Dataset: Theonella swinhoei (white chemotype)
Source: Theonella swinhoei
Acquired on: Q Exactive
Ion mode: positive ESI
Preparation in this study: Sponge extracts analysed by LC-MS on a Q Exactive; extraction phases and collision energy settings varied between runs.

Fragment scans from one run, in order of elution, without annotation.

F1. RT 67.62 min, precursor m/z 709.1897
149.023, 14%; 157.122, 41%; 158.126, 4%; 159.138, 10%; 173.118, 5%; 175.133, 100%; 176.136, 11%; 184.073, 15%; 193.143, 4%; 199.169, 9%; 215.164, 5%; 227.200, 96%; 228.204, 17%; 233.174, 47%; 234.178, 7%; 251.185, 6%; 255.232, 7%; 278.284, 5%; 291.217, 11%; 309.226, 6%; 349.260, 5%; 353.265, 5%; 367.269, 5%; 381.298, 6%; 425.313, 4%; 621.417, 4%; 679.458, 4%; 707.472, 9%

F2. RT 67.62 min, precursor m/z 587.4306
130.159, 8%; 133.086, 10%; 149.023, 11%; 157.122, 25%; 158.125, 4%; 159.138, 3%; 173.117, 3%; 175.075, 3%; 175.133, 52%; 176.136, 5%; 199.169, 8%; 227.200, 100%; 228.204, 84%; 229.207, 11%; 233.174, 16%; 234.178, 2%; 301.140, 2%; 309.225, 3%; 313.273, 12%; 314.277, 5%; 413.266, 9%; 422.805, 9%; 551.500, 7%; 552.505, 3%; 563.374, 4%

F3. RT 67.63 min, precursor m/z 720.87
149.023, 5%; 157.122, 14%; 159.138, 4%; 173.118, 2%; 175.133, 40%; 176.136, 4%; 184.073, 100%; 185.077, 6%; 227.201, 9%; 228.204, 3%; 233.175, 21%; 234.178, 3%; 247.206, 3%; 251.184, 2%; 255.232, 5%; 291.217, 4%; 309.227, 3%; 367.269, 3%; 389.252, 2%; 447.291, 4%; 495.267, 3%; 505.334, 4%; 563.375, 4%; 621.418, 5%; 679.458, 5%

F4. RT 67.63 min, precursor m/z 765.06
158.126, 3%; 159.138, 11%; 167.034, 40%; 173.117, 5%; 175.133, 100%; 176.136, 10%; 184.073, 55%; 185.076, 5%; 215.164, 5%; 227.200, 36%; 228.204, 9%; 233.174, 44%; 234.177, 5%; 247.205, 11%; 251.185, 6%; 255.231, 23%; 256.234, 5%; 283.263, 11%; 291.217, 8%; 291.228, 7%; 299.059, 5%; 309.226, 6%; 349.258, 3%; 393.296, 14%; 495.267, 5%; 679.459, 5%; 737.500, 5%; 763.542, 5%

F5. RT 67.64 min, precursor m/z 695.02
149.023, 30%; 157.086, 6%; 157.122, 39%; 159.138, 11%; 167.033, 5%; 171.138, 19%; 173.117, 5%; 175.133, 100%; 176.136, 9%; 227.200, 35%; 233.174, 45%; 234.178, 7%; 239.127, 5%; 251.185, 9%; 255.232, 7%; 268.101, 9%; 291.216, 14%; 309.227, 8%; 309.278, 8%; 331.208, 5%; 367.269, 7%; 389.250, 15%; 413.267, 11%; 447.292, 17%; 505.332, 14%; 563.377, 12%; 621.417, 14%; 679.460, 13%

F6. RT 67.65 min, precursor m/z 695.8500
149.023, 29%; 157.086, 7%; 157.122, 37%; 159.138, 11%; 171.138, 16%; 173.117, 6%; 175.133, 100%; 176.136, 11%; 227.200, 23%; 233.175, 46%; 234.179, 4%; 251.185, 7%; 268.100, 6%; 291.216, 11%; 309.228, 6%; 309.278, 6%; 331.207, 6%; 367.269, 8%; 389.251, 13%; 413.265, 8%; 447.293, 19%; 448.296, 6%; 505.335, 20%; 563.375, 14%; 564.380, 5%; 621.421, 15%; 622.424, 5%; 679.461, 16%

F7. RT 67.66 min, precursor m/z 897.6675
130.160, 10%; 133.086, 5%; 149.023, 8%; 157.122, 53%; 159.138, 13%; 175.133, 100%; 176.136, 10%; 184.073, 8%; 227.200, 8%; 233.175, 40%; 234.178, 5%; 285.009, 5%; 355.071, 4%; 367.268, 7%; 389.250, 15%; 447.293, 18%; 505.333, 20%; 563.377, 21%; 583.398, 4%; 621.418, 26%; 679.459, 25%; 680.464, 9%; 737.501, 32%; 738.505, 5%; 795.545, 30%; 796.543, 5%; 853.586, 31%; 854.584, 9%

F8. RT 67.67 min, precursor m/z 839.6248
116.079, 3%; 117.091, 100%; 118.095, 10%; 130.159, 2%; 133.086, 5%; 149.023, 21%; 157.122, 30%; 159.138, 7%; 173.118, 5%; 175.133, 56%; 176.136, 7%; 227.201, 39%; 227.221, 2%; 228.204, 3%; 233.175, 20%; 234.177, 3%; 251.186, 2%; 291.215, 6%; 309.228, 3%; 367.268, 3%; 389.250, 6%; 447.294, 8%; 505.333, 8%; 563.376, 8%; 621.418, 10%; 679.461, 10%; 737.501, 8%; 795.537, 10%

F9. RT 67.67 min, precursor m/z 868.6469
130.159, 9%; 133.086, 9%; 149.023, 21%; 157.122, 53%; 159.138, 11%; 175.133, 100%; 176.136, 9%; 215.164, 6%; 227.200, 30%; 233.175, 37%; 234.179, 5%; 251.185, 6%; 255.231, 15%; 291.216, 8%; 309.225, 6%; 367.268, 6%; 389.251, 10%; 447.293, 13%; 505.333, 11%; 533.255, 22%; 563.375, 12%; 592.266, 11%; 593.277, 25%; 621.418, 20%; 679.462, 19%; 737.499, 20%; 795.544, 16%; 853.586, 13%

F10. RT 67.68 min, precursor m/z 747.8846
157.122, 14%; 159.138, 4%; 173.118, 2%; 175.133, 35%; 176.136, 4%; 184.073, 100%; 185.077, 7%; 227.200, 9%; 233.175, 16%; 234.178, 3%; 291.216, 4%; 309.227, 2%; 389.250, 2%; 413.265, 3%; 447.293, 3%; 505.332, 3%; 563.375, 3%; 621.417, 3%; 679.458, 3%; 737.501, 3%

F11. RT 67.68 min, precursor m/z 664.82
149.023, 2%; 157.122, 9%; 159.138, 2%; 175.133, 22%; 176.136, 2%; 225.043, 2%; 227.200, 10%; 233.174, 9%; 278.283, 3%; 285.009, 2%; 291.215, 2%; 327.078, 2%; 359.028, 9%; 383.141, 10%; 384.142, 2%; 439.203, 41%; 440.206, 13%; 441.208, 3%; 447.294, 2%; 495.266, 100%; 496.269, 42%; 497.273, 8%; 551.329, 17%; 552.332, 8%; 553.331, 2%; 621.418, 2%

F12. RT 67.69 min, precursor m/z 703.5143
149.023, 51%; 150.027, 8%; 157.122, 41%; 159.138, 10%; 173.117, 7%; 175.133, 100%; 176.136, 12%; 184.073, 13%; 227.200, 58%; 228.204, 13%; 233.175, 46%; 234.178, 7%; 285.009, 10%; 291.215, 11%; 299.061, 10%; 312.326, 70%; 313.329, 18%; 355.069, 12%; 359.028, 11%; 389.250, 15%; 447.292, 23%; 505.335, 20%; 563.377, 22%; 564.379, 7%; 621.419, 24%; 622.422, 8%; 679.461, 26%; 680.463, 9%

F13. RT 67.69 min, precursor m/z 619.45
130.159, 5%; 133.086, 11%; 149.023, 13%; 157.122, 46%; 158.126, 3%; 159.138, 9%; 173.117, 5%; 175.133, 100%; 176.136, 12%; 199.169, 6%; 227.200, 33%; 228.204, 5%; 228.268, 5%; 229.141, 5%; 230.248, 3%; 233.174, 41%; 234.178, 5%; 239.106, 3%; 251.185, 3%; 291.215, 6%; 309.226, 5%; 367.268, 3%; 389.248, 3%; 447.293, 7%; 477.824, 7%; 495.832, 5%; 505.335, 9%; 563.376, 9%

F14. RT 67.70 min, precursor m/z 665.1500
149.023, 3%; 157.122, 11%; 159.138, 3%; 175.133, 26%; 176.136, 4%; 225.042, 3%; 227.201, 12%; 233.174, 11%; 285.009, 3%; 291.216, 3%; 299.061, 2%; 309.226, 3%; 327.078, 3%; 359.028, 14%; 383.140, 10%; 389.250, 2%; 439.203, 42%; 440.206, 16%; 441.209, 3%; 495.266, 100%; 496.269, 47%; 497.271, 9%; 505.336, 2%; 551.328, 19%; 552.332, 10%; 563.376, 2%; 621.415, 3%; 663.428, 6%

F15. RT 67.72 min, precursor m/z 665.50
149.023, 3%; 157.122, 11%; 159.138, 2%; 175.133, 26%; 176.136, 3%; 225.043, 3%; 227.201, 11%; 233.174, 10%; 239.095, 3%; 278.284, 3%; 285.009, 4%; 327.076, 3%; 359.028, 16%; 383.140, 12%; 384.144, 3%; 389.250, 2%; 439.203, 45%; 440.207, 17%; 441.209, 4%; 447.293, 3%; 495.266, 100%; 496.269, 46%; 497.271, 10%; 505.335, 2%; 551.328, 17%; 552.332, 10%; 553.334, 3%; 621.420, 3%

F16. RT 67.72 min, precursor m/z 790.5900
173.060, 3%; 173.117, 4%; 175.133, 100%; 176.136, 8%; 184.073, 14%; 215.164, 4%; 227.200, 36%; 228.203, 4%; 231.158, 3%; 233.174, 48%; 234.177, 4%; 251.184, 4%; 255.232, 7%; 283.263, 9%; 285.009, 3%; 291.216, 11%; 299.061, 3%; 309.227, 3%; 309.278, 10%; 311.294, 3%; 349.258, 3%; 367.268, 4%; 407.299, 2%; 425.309, 4%; 505.333, 3%; 621.422, 3%; 737.505, 3%; 781.491, 2%

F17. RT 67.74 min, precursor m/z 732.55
157.122, 12%; 159.138, 3%; 175.133, 33%; 176.136, 3%; 184.073, 100%; 185.077, 2%; 233.175, 16%; 255.232, 3%; 291.216, 4%; 340.357, 3%; 341.305, 6%; 367.269, 2%

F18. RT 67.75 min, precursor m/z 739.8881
157.122, 21%; 167.034, 11%; 167.055, 24%; 171.138, 21%; 175.133, 63%; 176.136, 7%; 225.042, 15%; 227.200, 29%; 233.174, 30%; 239.095, 20%; 285.009, 12%; 291.217, 8%; 299.061, 100%; 300.062, 16%; 309.278, 8%; 344.976, 26%; 345.976, 6%; 359.028, 43%; 360.029, 12%; 381.298, 15%; 389.250, 7%; 447.293, 9%; 505.335, 11%; 551.503, 8%; 563.375, 12%; 621.417, 13%; 679.460, 13%; 737.502, 65%

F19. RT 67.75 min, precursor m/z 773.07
173.117, 4%; 175.133, 100%; 176.136, 9%; 184.073, 52%; 227.200, 9%; 233.174, 46%; 251.184, 4%; 255.232, 11%; 285.009, 7%; 291.215, 8%; 299.061, 7%; 301.141, 23%; 302.143, 4%; 309.226, 4%; 355.068, 4%; 359.027, 3%; 367.268, 8%; 383.203, 19%; 384.205, 7%; 413.266, 81%; 414.269, 27%; 447.291, 5%; 505.333, 8%; 563.378, 7%; 621.416, 8%; 679.458, 4%; 737.501, 9%; 771.487, 9%

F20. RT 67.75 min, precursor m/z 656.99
149.023, 9%; 157.122, 30%; 158.126, 5%; 159.138, 7%; 173.117, 5%; 175.133, 73%; 176.136, 7%; 227.200, 100%; 228.204, 14%; 233.174, 31%; 234.178, 4%; 251.185, 5%; 255.232, 5%; 291.216, 7%; 309.227, 5%; 367.268, 5%; 389.250, 5%; 447.293, 7%; 505.334, 6%; 563.380, 7%; 621.419, 6%; 622.425, 2%; 655.337, 2%

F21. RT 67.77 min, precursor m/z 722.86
149.023, 11%; 157.122, 40%; 159.138, 8%; 171.138, 7%; 175.133, 91%; 176.136, 10%; 184.073, 100%; 185.076, 10%; 199.169, 11%; 227.200, 24%; 233.175, 40%; 247.205, 9%; 255.232, 11%; 309.227, 8%; 367.268, 8%; 389.250, 7%; 393.297, 9%; 439.204, 13%; 447.293, 13%; 495.266, 65%; 496.266, 16%; 505.333, 11%; 551.329, 33%; 552.328, 7%; 563.377, 11%; 621.421, 16%; 679.455, 15%; 680.463, 9%

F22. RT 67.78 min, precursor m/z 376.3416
57.034, 7%; 57.071, 85%; 67.055, 19%; 69.071, 19%; 71.086, 100%; 73.048, 10%; 75.044, 8%; 81.070, 40%; 83.086, 33%; 85.102, 65%; 89.060, 18%; 91.058, 10%; 95.086, 71%; 97.102, 34%; 99.117, 6%; 109.102, 42%; 111.117, 17%; 121.065, 20%; 123.117, 23%; 129.018, 30%; 130.159, 9%; 133.086, 6%; 137.132, 8%; 149.023, 14%; 185.081, 14%; 285.279, 9%; 341.305, 38%; 342.309, 10%

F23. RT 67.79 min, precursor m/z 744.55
157.122, 14%; 167.055, 4%; 175.133, 30%; 184.073, 100%; 225.042, 2%; 227.200, 23%; 233.174, 11%; 285.009, 6%; 291.216, 4%; 299.061, 13%; 300.061, 8%; 301.062, 6%; 301.141, 7%; 355.069, 4%; 359.028, 7%; 360.028, 4%; 361.027, 2%; 389.249, 4%; 413.265, 20%; 414.269, 9%; 447.291, 5%; 505.333, 5%; 563.376, 4%; 621.419, 4%; 679.459, 4%; 737.501, 5%

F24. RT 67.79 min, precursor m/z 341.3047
55.055, 13%; 57.034, 24%; 57.071, 100%; 59.050, 12%; 62.061, 12%; 67.055, 18%; 69.071, 43%; 71.086, 78%; 74.097, 10%; 81.070, 42%; 83.086, 44%; 85.102, 49%; 87.045, 19%; 89.060, 15%; 95.086, 44%; 97.065, 10%; 97.102, 33%; 98.105, 10%; 101.060, 13%; 109.101, 32%; 111.117, 15%; 116.144, 14%; 121.101, 9%; 123.117, 10%; 130.159, 26%; 135.117, 9%; 299.060, 9%; 341.304, 11%

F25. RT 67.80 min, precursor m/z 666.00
149.045, 4%; 157.122, 12%; 175.133, 29%; 225.042, 6%; 227.200, 14%; 233.174, 11%; 239.094, 5%; 285.009, 7%; 299.062, 5%; 327.076, 4%; 355.069, 4%; 359.028, 31%; 360.029, 8%; 383.139, 11%; 389.251, 5%; 439.203, 43%; 440.206, 23%; 441.209, 5%; 447.293, 8%; 495.265, 100%; 496.269, 68%; 497.272, 18%; 505.334, 8%; 551.329, 17%; 552.332, 14%; 563.370, 5%; 621.416, 6%; 664.437, 4%

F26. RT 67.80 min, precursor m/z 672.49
149.023, 33%; 150.027, 3%; 157.122, 5%; 167.034, 3%; 175.133, 15%; 227.200, 100%; 228.204, 16%; 233.175, 6%; 670.460, 4%; 670.956, 4%

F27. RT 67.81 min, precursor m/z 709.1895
149.023, 14%; 157.122, 37%; 158.126, 5%; 159.138, 9%; 171.138, 3%; 173.118, 4%; 175.133, 88%; 176.136, 10%; 184.073, 16%; 199.169, 9%; 227.200, 100%; 228.204, 17%; 233.174, 39%; 234.178, 6%; 251.185, 6%; 255.232, 6%; 278.284, 7%; 291.216, 9%; 309.227, 5%; 349.258, 4%; 353.265, 7%; 367.268, 5%; 381.297, 6%; 389.247, 3%; 505.336, 4%; 563.379, 4%; 679.458, 4%; 707.463, 10%

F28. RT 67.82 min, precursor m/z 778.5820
167.034, 27%; 173.117, 6%; 175.133, 100%; 176.136, 10%; 184.073, 8%; 215.163, 5%; 227.200, 64%; 228.204, 6%; 233.174, 51%; 234.178, 8%; 241.178, 5%; 251.184, 5%; 255.231, 23%; 291.216, 14%; 299.062, 7%; 309.226, 7%; 349.259, 5%; 367.269, 8%; 389.250, 9%; 447.293, 11%; 505.333, 14%; 563.377, 14%; 621.419, 15%; 622.417, 5%; 679.460, 15%; 680.462, 7%; 737.502, 18%; 738.502, 6%

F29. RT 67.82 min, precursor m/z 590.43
130.159, 17%; 133.086, 59%; 149.023, 51%; 157.122, 60%; 158.126, 6%; 159.138, 11%; 165.091, 15%; 171.137, 14%; 174.072, 5%; 175.133, 100%; 176.136, 14%; 177.112, 12%; 179.063, 4%; 199.169, 6%; 227.200, 23%; 233.175, 34%; 234.178, 5%; 247.205, 24%; 248.208, 5%; 285.010, 11%; 291.230, 17%; 301.140, 10%; 309.228, 10%; 309.278, 12%; 321.168, 6%; 413.267, 27%; 414.269, 6%; 422.801, 14%

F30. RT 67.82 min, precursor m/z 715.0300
149.023, 7%; 157.122, 16%; 159.138, 4%; 175.133, 41%; 176.136, 4%; 215.164, 2%; 227.200, 100%; 228.204, 6%; 233.174, 20%; 234.178, 3%; 236.149, 3%; 251.185, 3%; 283.263, 3%; 291.216, 4%; 309.227, 3%; 349.258, 2%; 367.269, 4%; 389.251, 2%; 447.291, 2%; 474.368, 3%; 505.335, 2%; 563.379, 3%; 621.418, 3%; 679.457, 3%; 712.609, 3%

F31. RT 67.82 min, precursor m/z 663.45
157.122, 6%; 175.133, 14%; 227.200, 9%; 233.174, 6%; 383.140, 7%; 439.203, 36%; 440.206, 13%; 495.265, 100%; 496.269, 38%; 497.271, 7%; 551.328, 20%; 552.333, 8%; 607.393, 3%

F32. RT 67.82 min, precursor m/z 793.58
173.060, 3%; 173.117, 6%; 175.133, 100%; 176.136, 11%; 184.073, 8%; 199.169, 3%; 215.164, 3%; 227.200, 17%; 233.175, 43%; 234.178, 5%; 251.185, 7%; 255.232, 8%; 283.263, 8%; 291.216, 7%; 299.059, 3%; 309.227, 6%; 349.257, 3%; 367.268, 7%; 389.253, 2%; 447.293, 3%; 505.337, 7%; 563.376, 9%; 621.419, 6%; 679.461, 10%; 737.496, 10%; 738.510, 2%

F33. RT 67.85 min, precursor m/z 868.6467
130.159, 11%; 133.086, 3%; 149.023, 18%; 157.122, 52%; 158.126, 7%; 159.138, 13%; 167.034, 3%; 173.117, 9%; 175.133, 100%; 176.136, 9%; 184.073, 4%; 227.201, 22%; 228.204, 3%; 233.174, 39%; 234.178, 3%; 251.184, 3%; 255.232, 16%; 291.217, 11%; 309.228, 4%; 389.250, 4%; 447.291, 8%; 505.337, 7%; 563.374, 4%; 621.418, 10%; 679.458, 9%; 737.504, 12%; 795.548, 8%; 853.583, 10%

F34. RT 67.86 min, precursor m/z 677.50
147.080, 6%; 149.023, 16%; 155.010, 5%; 157.122, 49%; 159.138, 5%; 165.091, 5%; 171.138, 5%; 173.132, 5%; 175.133, 100%; 176.136, 14%; 177.163, 6%; 227.201, 19%; 228.203, 6%; 233.175, 40%; 247.205, 24%; 278.285, 5%; 288.290, 15%; 291.234, 28%; 309.227, 4%; 313.274, 5%; 367.268, 5%; 389.252, 18%; 447.292, 15%; 505.335, 19%; 537.490, 6%; 563.375, 12%; 563.509, 14%; 621.416, 18%

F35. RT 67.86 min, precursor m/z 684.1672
149.023, 71%; 157.122, 48%; 167.055, 13%; 175.133, 100%; 177.164, 13%; 225.043, 20%; 227.201, 21%; 233.175, 49%; 236.149, 14%; 255.231, 28%; 259.242, 12%; 285.010, 35%; 291.217, 12%; 299.062, 21%; 355.070, 28%; 359.028, 57%; 360.029, 16%; 363.290, 12%; 442.352, 22%; 446.383, 34%; 447.291, 17%; 460.359, 44%; 496.267, 20%; 497.271, 24%; 505.335, 17%; 563.377, 13%; 621.417, 14%; 679.459, 14%

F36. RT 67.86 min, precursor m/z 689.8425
149.023, 50%; 150.027, 6%; 157.122, 39%; 159.138, 9%; 167.034, 6%; 173.117, 6%; 175.133, 100%; 176.136, 10%; 184.073, 10%; 227.200, 44%; 233.174, 44%; 234.178, 7%; 251.185, 5%; 255.232, 14%; 291.215, 9%; 301.141, 8%; 389.251, 11%; 413.266, 12%; 447.293, 14%; 495.266, 8%; 505.333, 12%; 551.502, 6%; 563.378, 11%; 575.503, 10%; 576.504, 5%; 577.517, 8%; 621.417, 11%; 679.460, 13%

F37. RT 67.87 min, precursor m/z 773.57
175.133, 100%; 176.136, 11%; 184.073, 43%; 227.200, 5%; 233.175, 48%; 234.178, 4%; 251.185, 7%; 255.232, 5%; 291.216, 11%; 299.061, 4%; 301.140, 15%; 302.144, 4%; 309.227, 8%; 359.028, 4%; 367.268, 9%; 383.204, 28%; 384.203, 4%; 413.267, 54%; 414.270, 22%; 447.292, 11%; 505.333, 11%; 561.362, 4%; 563.374, 8%; 621.418, 10%; 679.457, 11%; 737.503, 14%; 738.501, 4%; 771.487, 4%

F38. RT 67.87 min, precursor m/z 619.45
173.118, 6%; 175.133, 100%; 176.136, 10%; 177.112, 3%; 215.164, 3%; 227.201, 32%; 228.121, 3%; 228.204, 3%; 228.232, 3%; 228.268, 3%; 229.141, 6%; 230.247, 4%; 231.159, 3%; 233.174, 45%; 234.178, 6%; 239.108, 5%; 251.186, 6%; 291.216, 9%; 309.227, 7%; 367.269, 6%; 389.252, 6%; 425.309, 3%; 447.291, 7%; 477.824, 3%; 505.336, 9%; 563.375, 7%; 564.378, 3%; 617.467, 3%

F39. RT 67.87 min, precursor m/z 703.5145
149.023, 59%; 150.027, 9%; 157.122, 42%; 159.138, 10%; 175.133, 100%; 176.136, 10%; 184.074, 13%; 227.200, 51%; 228.204, 8%; 233.175, 45%; 234.178, 9%; 285.008, 8%; 291.216, 12%; 299.062, 11%; 312.326, 72%; 313.329, 24%; 355.069, 8%; 359.028, 8%; 367.267, 6%; 389.251, 15%; 447.292, 16%; 505.335, 20%; 563.375, 18%; 564.379, 6%; 621.421, 17%; 622.422, 7%; 679.461, 21%; 680.463, 7%

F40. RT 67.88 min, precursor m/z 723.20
157.122, 44%; 159.138, 13%; 171.138, 7%; 173.117, 8%; 175.133, 100%; 176.136, 12%; 184.073, 49%; 199.169, 13%; 227.200, 18%; 233.175, 46%; 234.178, 8%; 251.186, 7%; 255.232, 9%; 291.213, 11%; 309.226, 8%; 367.268, 9%; 389.251, 8%; 439.203, 12%; 447.292, 11%; 495.265, 46%; 496.269, 15%; 505.335, 12%; 551.328, 21%; 552.330, 8%; 563.378, 10%; 621.416, 14%; 679.462, 16%; 721.471, 29%

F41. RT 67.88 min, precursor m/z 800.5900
167.034, 100%; 168.037, 9%; 175.133, 29%; 233.175, 13%; 447.293, 6%; 505.333, 6%; 563.384, 4%; 621.414, 5%; 679.457, 5%; 737.500, 6%; 738.496, 2%; 795.539, 6%; 796.553, 2%

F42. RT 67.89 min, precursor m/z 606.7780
130.159, 15%; 133.086, 46%; 149.023, 13%; 157.122, 48%; 159.138, 8%; 171.138, 14%; 175.075, 8%; 175.133, 100%; 176.136, 11%; 177.112, 6%; 197.117, 7%; 217.105, 12%; 227.201, 20%; 233.175, 39%; 234.178, 6%; 251.185, 7%; 265.961, 9%; 283.263, 7%; 285.010, 14%; 291.215, 7%; 309.227, 10%; 309.279, 18%; 355.069, 9%; 359.029, 9%; 367.269, 7%; 447.292, 8%; 505.335, 7%; 563.375, 7%

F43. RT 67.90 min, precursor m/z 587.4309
130.159, 11%; 133.086, 10%; 149.023, 8%; 157.122, 23%; 159.138, 2%; 175.133, 41%; 176.136, 4%; 199.169, 7%; 227.200, 100%; 228.204, 83%; 229.207, 12%; 233.175, 13%; 301.140, 4%; 313.273, 22%; 314.276, 4%; 377.805, 2%; 389.250, 4%; 413.266, 13%; 422.802, 7%; 447.291, 6%; 505.332, 5%; 551.504, 8%; 552.507, 2%; 563.374, 2%

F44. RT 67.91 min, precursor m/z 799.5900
167.034, 100%; 168.037, 9%; 175.133, 25%; 227.199, 7%; 233.174, 12%; 279.159, 6%; 447.291, 4%; 563.376, 4%; 621.419, 5%; 679.457, 5%; 737.503, 5%; 795.542, 5%; 797.548, 7%

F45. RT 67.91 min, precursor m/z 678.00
149.024, 7%; 157.123, 15%; 175.133, 31%; 176.136, 4%; 227.201, 9%; 233.174, 16%; 247.206, 4%; 278.284, 6%; 288.289, 9%; 291.231, 2%; 313.273, 3%; 439.203, 15%; 447.291, 4%; 495.265, 100%; 551.329, 55%; 563.375, 5%; 607.392, 13%; 621.420, 4%

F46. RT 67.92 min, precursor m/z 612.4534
130.159, 4%; 133.086, 9%; 149.023, 6%; 157.122, 12%; 159.138, 3%; 175.133, 24%; 223.064, 3%; 225.043, 4%; 227.200, 100%; 228.204, 8%; 233.175, 11%; 239.095, 8%; 255.232, 5%; 268.978, 3%; 285.009, 26%; 286.009, 9%; 287.006, 5%; 299.061, 10%; 300.062, 4%; 313.273, 6%; 341.305, 6%; 355.070, 17%; 356.070, 9%; 357.068, 9%; 359.027, 3%; 447.288, 3%; 505.335, 4%; 579.536, 5%

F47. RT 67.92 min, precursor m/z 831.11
173.117, 6%; 175.133, 100%; 176.136, 9%; 215.164, 4%; 225.043, 6%; 227.200, 11%; 233.175, 52%; 234.177, 7%; 251.185, 6%; 285.009, 19%; 291.216, 12%; 299.061, 20%; 309.228, 5%; 355.069, 19%; 356.068, 7%; 359.027, 20%; 367.268, 7%; 389.250, 6%; 413.264, 12%; 441.301, 10%; 447.290, 3%; 495.266, 6%; 505.335, 8%; 563.378, 6%; 621.417, 7%; 679.459, 8%; 737.504, 7%; 795.544, 6%

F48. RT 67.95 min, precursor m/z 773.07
173.118, 6%; 175.133, 100%; 176.136, 8%; 184.073, 48%; 227.200, 9%; 231.159, 3%; 233.175, 49%; 234.178, 4%; 251.185, 8%; 255.232, 10%; 291.216, 16%; 299.061, 4%; 301.141, 27%; 302.144, 4%; 309.227, 4%; 367.268, 7%; 383.204, 35%; 384.206, 7%; 413.266, 92%; 414.269, 30%; 415.271, 4%; 447.292, 7%; 505.337, 8%; 563.376, 11%; 621.417, 11%; 679.461, 14%; 737.498, 15%; 771.480, 13%

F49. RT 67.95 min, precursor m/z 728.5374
157.122, 39%; 159.138, 11%; 167.034, 29%; 175.133, 100%; 176.136, 10%; 184.073, 28%; 227.200, 12%; 233.175, 47%; 234.178, 7%; 255.232, 22%; 291.216, 9%; 331.208, 7%; 338.343, 6%; 340.357, 13%; 356.211, 5%; 389.251, 18%; 429.282, 6%; 447.292, 25%; 448.296, 10%; 505.333, 22%; 506.339, 10%; 563.376, 23%; 564.382, 11%; 621.416, 18%; 622.419, 9%; 679.460, 19%; 680.462, 10%; 712.524, 7%

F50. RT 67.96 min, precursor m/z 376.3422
57.034, 9%; 57.071, 93%; 67.055, 18%; 69.071, 21%; 71.086, 100%; 73.047, 6%; 75.045, 6%; 81.071, 46%; 83.086, 36%; 85.102, 73%; 89.060, 18%; 91.058, 7%; 95.086, 81%; 96.089, 7%; 97.102, 42%; 99.117, 7%; 109.102, 48%; 111.117, 18%; 121.065, 19%; 123.117, 23%; 129.018, 31%; 130.159, 10%; 137.133, 8%; 149.023, 17%; 185.081, 15%; 285.279, 9%; 341.305, 41%; 342.308, 10%

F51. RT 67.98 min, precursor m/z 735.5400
157.122, 13%; 159.138, 3%; 175.133, 28%; 176.136, 4%; 184.073, 100%; 185.077, 6%; 227.200, 20%; 233.175, 11%; 255.231, 10%; 291.216, 3%; 341.306, 5%; 495.267, 4%; 505.335, 2%; 563.375, 3%; 621.418, 3%; 679.460, 3%
